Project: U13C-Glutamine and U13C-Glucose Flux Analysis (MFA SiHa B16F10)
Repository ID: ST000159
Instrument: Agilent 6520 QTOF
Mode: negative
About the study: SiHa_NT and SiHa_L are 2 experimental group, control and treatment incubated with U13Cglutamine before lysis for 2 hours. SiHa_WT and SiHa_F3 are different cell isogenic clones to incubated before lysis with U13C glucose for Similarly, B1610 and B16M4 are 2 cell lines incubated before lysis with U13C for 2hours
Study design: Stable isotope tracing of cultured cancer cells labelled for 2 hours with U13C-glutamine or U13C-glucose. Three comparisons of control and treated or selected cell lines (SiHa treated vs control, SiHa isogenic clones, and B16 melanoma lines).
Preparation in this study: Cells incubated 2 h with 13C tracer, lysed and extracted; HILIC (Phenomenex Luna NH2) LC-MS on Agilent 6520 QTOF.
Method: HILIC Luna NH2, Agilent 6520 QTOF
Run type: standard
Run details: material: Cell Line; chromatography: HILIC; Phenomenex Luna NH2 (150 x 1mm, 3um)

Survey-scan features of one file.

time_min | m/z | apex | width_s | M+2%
19.37 | 194.915 | 6.8e3 | 52 | -
19.37 | 193.060 | 2.9e3 | 112 | -
19.38 | 426.028 | 1.8e4 | 20 | 5
19.38 | 479.306 | 1.0e4 | 20 | 10
19.38 | 436.975 | 7.4e3 | 458 | -
19.38 | 352.863 | 5.2e3 | 8 | -
19.38 | 195.040 | 4.9e3 | 231 | -
19.38 | 156.951 | 4.4e3 | 51 | -
19.38 | 285.103 | 3.3e3 | 61 | -
19.38 | 238.875 | 3.0e3 | 17 | -
19.38 | 234.877 | 2.8e3 | 30 | -
19.38 | 192.076 | 2.5e3 | 92 | -
19.40 | 504.003 | 2.6e3 | 22 | -
19.57 | 194.917 | 5.3e3 | 8 | -
19.60 | 258.930 | 4.7e3 | 14 | -
19.67 | 225.013 | 4.3e3 | 15 | -
19.70 | 264.012 | 5.5e3 | 10 | -
19.70 | 271.104 | 3.7e3 | 76 | -
19.85 | 451.311 | 3.7e3 | 24 | -
19.85 | 275.113 | 3.1e3 | 132 | -
19.85 | 375.106 | 2.9e3 | 39 | -
19.88 | 165.056 | 3.2e3 | 26 | -
19.92 | 419.095 | 4.5e4 | 34 | 6
20.00 | 194.916 | 5.0e3 | 22 | -
20.02 | 238.877 | 2.5e3 | 89 | -
20.13 | 338.994 | 4.7e3 | 31 | -
20.18 | 521.988 | 5.5e3 | 173 | -
20.18 | 194.918 | 4.6e3 | 41 | -
20.22 | 253.028 | 4.6e3 | 122 | -
20.23 | 285.103 | 3.3e3 | 84 | -
20.30 | 442.023 | 8.6e3 | 29 | -
20.40 | 414.881 | 5.2e3 | 57 | -
20.40 | 404.064 | 4.3e3 | 22 | -
20.43 | 808.121 | 4.9e3 | 23 | -
20.47 | 253.027 | 4.2e3 | 15 | -
20.50 | 403.562 | 1.4e4 | 22 | -
20.52 | 196.999 | 2.6e3 | 6 | -
20.53 | 208.077 | 3.0e3 | 205 | -
20.60 | 197.002 | 2.9e3 | 23 | -
20.73 | 194.912 | 3.6e3 | 15 | -
20.73 | 318.891 | 2.8e3 | 83 | -
20.75 | 177.043 | 3.0e3 | 115 | -
20.78 | 271.103 | 2.9e3 | 49 | -
20.83 | 155.952 | 5.7e3 | 9 | -
20.83 | 233.931 | 5.0e3 | 107 | -
20.83 | 191.024 | 2.9e3 | 9 | -
20.85 | 234.925 | 6.3e3 | 122 | 12
20.85 | 194.916 | 3.8e3 | 19 | -
20.87 | 426.028 | 1.1e4 | 22 | -
20.87 | 354.863 | 2.8e3 | 70 | -
21.07 | 318.894 | 2.9e3 | 19 | -
21.10 | 294.895 | 6.9e3 | 115 | -
21.17 | 177.042 | 2.6e3 | 9 | -
21.17 | 318.890 | 2.5e3 | 10 | -
21.18 | 265.008 | 3.1e3 | 8 | -
21.22 | 194.912 | 3.3e3 | 28 | -
21.25 | 442.020 | 2.6e3 | 9 | -
21.28 | 193.061 | 2.6e3 | 56 | -
21.30 | 285.054 | 4.6e3 | 276 | -
21.32 | 329.036 | 1.0e4 | 22 | -
21.32 | 120.028 | 3.4e3 | 21 | -
21.33 | 191.026 | 2.7e3 | 104 | -
21.33 | 196.058 | 2.5e3 | 23 | -
21.35 | 177.043 | 2.6e3 | 15 | -
21.55 | 413.832 | 2.5e3 | 34 | -
21.57 | 312.905 | 5.3e3 | 15 | -
21.62 | 194.911 | 2.8e3 | 11 | -
21.67 | 270.945 | 3.1e3 | 18 | -
21.68 | 174.065 | 2.8e3 | 43 | -
21.70 | 422.535 | 1.2e4 | 23 | -
21.72 | 294.898 | 7.6e3 | 12 | -
21.78 | 423.035 | 3.9e3 | 26 | -
21.82 | 176.053 | 5.4e3 | 17 | -
21.90 | 194.912 | 2.7e3 | 20 | -
21.95 | 285.105 | 3.0e3 | 11 | -
21.98 | 505.993 | 4.5e3 | 53 | -
22.15 | 413.831 | 3.1e3 | 34 | -
22.15 | 413.880 | 2.7e3 | 21 | -
22.25 | 214.919 | 2.8e3 | 10 | -
22.27 | 234.926 | 6.9e3 | 71 | -
22.27 | 177.044 | 2.7e3 | 47 | -
22.28 | 155.953 | 8.2e3 | 189 | -
22.28 | 186.980 | 2.9e3 | 78 | -
22.30 | 174.065 | 2.9e3 | 51 | -
22.35 | 357.001 | 2.5e3 | 124 | -
22.42 | 440.878 | 3.2e3 | 281 | -
22.43 | 353.864 | 3.7e3 | 140 | -
22.43 | 194.942 | 2.6e3 | 30 | -
22.45 | 177.041 | 2.9e3 | 17 | -
22.47 | 318.893 | 3.5e3 | 107 | -
22.48 | 208.076 | 2.6e3 | 32 | -
22.55 | 208.079 | 2.7e3 | 12 | -
22.57 | 413.879 | 2.7e3 | 9 | -
22.60 | 293.898 | 9.3e3 | 151 | -
22.60 | 214.921 | 3.3e3 | 96 | -
22.63 | 293.896 | 9.5e3 | 31 | -
22.65 | 335.908 | 1.2e4 | 163 | -
22.70 | 197.001 | 2.9e3 | 120 | -
22.72 | 578.820 | 4.2e3 | 268 | -
22.80 | 174.963 | 1.1e4 | 10 | -
22.80 | 193.063 | 2.8e3 | 11 | -
22.80 | 194.912 | 2.6e3 | 21 | -
22.83 | 371.874 | 4.4e3 | 146 | -
22.87 | 442.022 | 3.1e3 | 32 | -
22.88 | 172.964 | 1.2e5 | 235 | -
22.88 | 390.967 | 2.7e3 | 6 | -
22.90 | 195.042 | 3.5e3 | 31 | -
22.90 | 214.922 | 3.0e3 | 11 | -
22.92 | 191.025 | 2.5e3 | 38 | -
22.93 | 505.993 | 5.1e3 | 23 | -
22.93 | 285.103 | 3.4e3 | 112 | -
22.93 | 426.028 | 3.4e3 | 27 | -
22.95 | 177.044 | 2.9e3 | 54 | -
22.97 | 521.988 | 5.5e3 | 37 | -
22.97 | 353.863 | 3.7e3 | 15 | -
22.98 | 275.113 | 3.2e3 | 78 | -
23.07 | 174.961 | 1.2e4 | 104 | -
23.07 | 413.878 | 2.9e3 | 14 | -
23.08 | 345.021 | 2.7e3 | 218 | -
23.22 | 156.951 | 6.1e3 | 225 | -
23.32 | 518.854 | 4.2e3 | 299 | -
23.37 | 312.992 | 5.5e3 | 112 | -
23.47 | 195.039 | 3.6e3 | 48 | -
23.50 | 285.102 | 3.1e3 | 17 | -
23.53 | 285.099 | 2.9e3 | 8 | -
23.58 | 353.867 | 3.8e3 | 10 | -
23.73 | 265.006 | 2.8e3 | 10 | -
23.82 | 195.039 | 3.9e3 | 29 | -
23.82 | 265.009 | 3.4e3 | 28 | -
23.82 | 193.060 | 3.3e3 | 136 | -
23.82 | 196.910 | 2.8e3 | 52 | -
23.83 | 474.847 | 2.9e4 | 359 | 28
23.83 | 335.908 | 1.3e4 | 231 | -
23.83 | 414.877 | 1.1e4 | 366 | -
23.83 | 398.869 | 8.6e3 | 374 | -
23.85 | 336.904 | 5.1e4 | 387 | 18
23.85 | 396.871 | 3.7e4 | 370 | -
23.85 | 233.932 | 7.8e3 | 19 | -
23.85 | 275.112 | 3.5e3 | 38 | -
23.85 | 458.833 | 3.1e3 | 337 | -
23.85 | 491.807 | 3.0e3 | 78 | -
23.85 | 177.045 | 2.8e3 | 23 | -
23.87 | 534.814 | 1.4e4 | 337 | -
23.87 | 174.065 | 3.2e3 | 61 | -
23.88 | 177.041 | 3.2e3 | 12 | -
23.88 | 193.058 | 3.1e3 | 15 | -
23.90 | 258.928 | 7.9e3 | 271 | -
23.90 | 275.889 | 2.6e3 | 7 | -
23.93 | 473.851 | 6.9e3 | 353 | -
23.93 | 536.812 | 4.9e3 | 334 | -
24.02 | 560.172 | 3.2e3 | 46 | -
24.08 | 416.879 | 2.7e3 | 170 | -
24.10 | 265.011 | 2.5e3 | 7 | -
24.45 | 397.871 | 1.2e4 | 368 | -
24.45 | 197.001 | 2.9e3 | 103 | -
24.45 | 137.942 | 2.9e3 | 79 | -
24.47 | 154.953 | 1.0e5 | 279 | -
24.47 | 138.940 | 2.5e3 | 95 | -
24.48 | 195.040 | 4.2e3 | 18 | -
24.50 | 509.740 | 3.4e3 | 59 | -
24.50 | 318.893 | 3.4e3 | 155 | -
24.52 | 274.887 | 1.1e4 | 278 | -
24.52 | 195.039 | 3.7e3 | 82 | -
24.53 | 258.927 | 7.1e3 | 158 | -
24.55 | 395.874 | 9.3e3 | 363 | -
24.55 | 275.112 | 3.1e3 | 71 | -
24.55 | 455.839 | 2.8e3 | 244 | -
24.58 | 552.819 | 5.1e3 | 320 | -
24.60 | 176.051 | 7.1e3 | 359 | -
24.60 | 214.920 | 4.1e3 | 165 | -
24.60 | 533.817 | 3.7e3 | 329 | -
24.62 | 173.963 | 1.9e4 | 350 | -
24.62 | 594.780 | 4.7e3 | 285 | -
24.63 | 415.878 | 3.7e3 | 322 | -
24.65 | 174.961 | 1.6e4 | 191 | -
24.65 | 456.836 | 9.9e3 | 358 | -
24.67 | 177.042 | 3.0e3 | 11 | -
24.68 | 136.942 | 2.4e4 | 357 | -
24.68 | 156.951 | 8.8e3 | 134 | -
24.68 | 253.027 | 6.1e3 | 305 | -
24.68 | 285.102 | 3.5e3 | 66 | -
24.70 | 172.963 | 1.7e5 | 246 | -
24.72 | 196.909 | 3.6e3 | 147 | -
24.73 | 413.875 | 3.3e3 | 13 | -
24.73 | 196.999 | 3.3e3 | 12 | -
24.78 | 174.066 | 2.5e3 | 53 | -
24.80 | 155.953 | 1.1e4 | 264 | -
24.83 | 312.903 | 8.3e3 | 348 | -
24.83 | 177.044 | 3.0e3 | 43 | -
24.88 | 612.790 | 3.3e3 | 280 | -
25.10 | 638.710 | 3.3e3 | 38 | -
25.13 | 186.979 | 3.7e3 | 239 | -
25.17 | 413.875 | 3.1e3 | 9 | -
25.20 | 208.076 | 3.4e3 | 157 | -
25.50 | 193.060 | 3.4e3 | 112 | -
25.67 | 253.025 | 6.1e3 | 32 | -
25.68 | 154.954 | 1.0e5 | 19 | -
25.68 | 232.930 | 5.6e4 | 259 | -
25.70 | 365.060 | 1.2e4 | 36 | -
25.70 | 156.951 | 8.5e3 | 90 | -
